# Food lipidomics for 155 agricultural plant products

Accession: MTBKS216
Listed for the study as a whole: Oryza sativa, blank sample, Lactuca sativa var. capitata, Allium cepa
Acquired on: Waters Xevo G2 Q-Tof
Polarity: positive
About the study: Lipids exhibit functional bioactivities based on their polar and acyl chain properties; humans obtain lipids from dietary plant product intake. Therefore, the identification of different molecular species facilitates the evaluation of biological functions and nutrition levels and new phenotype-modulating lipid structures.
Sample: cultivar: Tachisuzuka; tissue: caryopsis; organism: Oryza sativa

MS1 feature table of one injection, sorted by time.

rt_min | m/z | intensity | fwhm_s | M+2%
13.71 | 109.0625 | 6.6e2 | 2 | -
13.71 | 267.1230 | 6.4e2 | 2 | -
13.71 | 279.1659 | 6.4e2 | 2 | -
13.71 | 139.0497 | 1.0e3 | 5 | -
13.71 | 187.1265 | 7.6e2 | 4 | -
13.71 | 391.2840 | 7.5e2 | 5 | -
13.71 | 143.0738 | 6.8e2 | 2 | -
13.71 | 165.0898 | 6.7e2 | 2 | -
13.71 | 181.1195 | 6.7e2 | 4 | -
13.71 | 109.1010 | 6.2e2 | 3 | -
13.71 | 253.1406 | 9.3e2 | 2 | -
13.71 | 197.1212 | 7.2e2 | 2 | -
13.72 | 257.1424 | 6.4e2 | 4 | -
13.72 | 215.1287 | 6.3e2 | 8 | -
13.73 | 195.1242 | 1.4e3 | 7 | -
13.73 | 188.9591 | 1.2e3 | 6 | -
13.73 | 269.1768 | 9.7e2 | 3 | -
13.73 | 197.1556 | 8.0e2 | 2 | -
13.73 | 225.1494 | 5.9e2 | 7 | -
13.73 | 157.0872 | 1.2e3 | 5 | -
13.73 | 246.1734 | 9.0e2 | 3 | -
13.73 | 229.1102 | 6.9e2 | 4 | -
13.73 | 153.0931 | 6.3e2 | 4 | -
13.74 | 228.1955 | 1.2e3 | 2 | -
13.74 | 225.1131 | 1.2e3 | 3 | -
13.74 | 185.1181 | 9.5e2 | 14 | -
13.74 | 253.1450 | 8.6e2 | 2 | -
13.74 | 269.1356 | 1.2e3 | 3 | -
13.74 | 209.1207 | 9.3e2 | 3 | -
13.74 | 187.1021 | 8.5e2 | 2 | -
13.74 | 279.1586 | 7.7e2 | 2 | -
13.75 | 309.2032 | 6.8e2 | 1 | -
13.75 | 251.1812 | 6.6e2 | 2 | -
13.76 | 302.2026 | 8.3e2 | 2 | -
13.76 | 241.1448 | 7.8e2 | 4 | -
13.76 | 171.1037 | 1.3e3 | 10 | -
13.76 | 244.1511 | 9.7e2 | 3 | -
13.76 | 213.1068 | 6.8e2 | 4 | -
13.77 | 209.1173 | 1.5e3 | 3 | -
13.77 | 304.1786 | 7.7e2 | 3 | -
13.77 | 185.0838 | 7.3e2 | 7 | -
13.77 | 253.1803 | 6.7e2 | 3 | -
13.77 | 167.1078 | 1.3e3 | 7 | -
13.77 | 267.1531 | 9.9e2 | 2 | -
13.79 | 153.0947 | 6.6e2 | 3 | -
13.79 | 211.1358 | 1.8e3 | 5 | -
13.79 | 239.1285 | 9.6e2 | 5 | -
13.79 | 251.1858 | 1.4e3 | 2 | -
13.79 | 213.1511 | 7.2e2 | 7 | -
13.79 | 181.1232 | 7.0e2 | 5 | -
13.80 | 195.1388 | 1.9e3 | 2 | -
13.80 | 213.1105 | 1.0e3 | 2 | -
13.80 | 255.1273 | 9.1e2 | 4 | -
13.80 | 245.1386 | 8.7e2 | 2 | -
13.81 | 197.1208 | 1.1e3 | 2 | -
13.81 | 271.1901 | 8.2e2 | 2 | -
13.81 | 274.1671 | 6.5e2 | 5 | -
13.81 | 246.1721 | 8.9e2 | 8 | -
13.81 | 169.1224 | 8.5e2 | 2 | -
13.81 | 283.1525 | 7.3e2 | 3 | -
13.81 | 177.1261 | 6.6e2 | 2 | -
13.81 | 271.1522 | 6.3e2 | 4 | -
13.82 | 139.0510 | 9.4e2 | 6 | -
13.82 | 195.1428 | 6.8e2 | 2 | -
13.82 | 155.1078 | 1.2e3 | 15 | -
13.82 | 211.0974 | 9.9e2 | 14 | -
13.82 | 167.1000 | 8.4e2 | 2 | -
13.82 | 190.9593 | 1.3e3 | 2 | -
13.82 | 241.1446 | 8.9e2 | 2 | -
13.82 | 272.1511 | 8.6e2 | 4 | -
13.82 | 251.1606 | 6.0e2 | 2 | -
13.83 | 269.1387 | 8.5e2 | 3 | -
13.83 | 179.1072 | 7.8e2 | 3 | -
13.83 | 213.1147 | 1.3e3 | 7 | -
13.83 | 171.1044 | 9.4e2 | 4 | -
13.83 | 290.1671 | 8.9e2 | 2 | -
13.84 | 153.0954 | 1.2e3 | 2 | -
13.84 | 185.1157 | 9.2e2 | 3 | -
13.84 | 223.1300 | 7.6e2 | 3 | -
13.84 | 183.1414 | 6.1e2 | 2 | -
13.85 | 271.1549 | 8.1e2 | 6 | -
13.85 | 253.1437 | 1.1e3 | 6 | -
13.85 | 209.1151 | 9.6e2 | 2 | -
13.85 | 325.1614 | 6.4e2 | 1 | -
13.85 | 302.1908 | 8.6e2 | 3 | -
13.86 | 190.9566 | 1.0e3 | 5 | -
13.86 | 165.0906 | 8.9e2 | 1 | -
13.86 | 209.1190 | 1.5e3 | 6 | -
13.87 | 225.1122 | 9.4e2 | 6 | -
13.87 | 255.1252 | 6.3e2 | 2 | -
13.87 | 217.1043 | 7.5e2 | 2 | -
13.87 | 283.1512 | 7.3e2 | 2 | -
13.88 | 213.1486 | 1.0e3 | 10 | -
13.88 | 179.1094 | 1.2e3 | 1 | -
13.88 | 267.1259 | 8.3e2 | 2 | -
13.88 | 229.1092 | 7.0e2 | 3 | -
13.88 | 260.1498 | 1.4e3 | 2 | -
13.88 | 171.1532 | 1.1e3 | 2 | -
13.88 | 141.0951 | 8.9e2 | 2 | -
13.88 | 197.1201 | 7.9e2 | 4 | -
